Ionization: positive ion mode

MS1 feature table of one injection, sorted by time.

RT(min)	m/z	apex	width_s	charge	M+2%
11.82	186.980	5.8e1	24	-	-
11.82	245.878	5.1e1	12	-	-
11.83	454.285	6.7e1	10	-	-
11.83	427.705	4.3e1	16	-	-
11.86	599.419	9.1e1	37	-	-
11.86	849.462	3.9e1	4	-	-
11.88	496.333	1.3e2	18	1	-
11.88	522.236	4.5e1	4	-	-
11.89	138.978	1.2e2	312	-	-
11.89	427.202	7.9e1	34	-	-
11.91	277.177	7.5e1	25	1	-
11.91	701.299	3.4e1	14	-	-
11.92	140.950	4.7e1	8	-	-
11.92	849.450	3.8e1	6	-	-
11.92	515.332	3.4e1	10	-	-
11.92	428.198	4.1e1	30	-	-
11.93	397.377	6.8e1	13	-	-
11.94	497.330	3.4e1	4	-	-
11.97	615.417	4.3e1	9	-	-
11.98	613.403	7.5e1	9	-	-
11.98	425.188	4.7e1	6	-	-
11.98	515.328	3.4e1	5	-	-
11.98	489.254	3.4e1	16	-	-
12.02	140.950	5.6e1	15	-	-
12.02	659.376	3.6e1	7	-	-
12.03	689.280	1.0e2	6	-	-
12.03	615.406	4.6e1	8	-	-
12.03	614.406	3.5e1	6	-	-
12.03	613.414	9.1e1	6	-	-
12.03	791.451	3.3e1	7	-	-
12.04	629.391	3.5e1	4	-	-
12.05	849.433	3.9e1	7	-	-
12.05	142.989	3.5e1	13	-	-
12.06	597.399	3.2e1	4	-	-
12.07	454.286	5.7e1	21	-	-
12.07	533.345	4.2e1	20	-	-
12.08	615.412	5.9e1	11	-	-
12.08	515.329	4.2e1	6	-	-
12.08	475.302	3.8e1	8	-	-
12.08	757.442	3.7e1	20	-	-
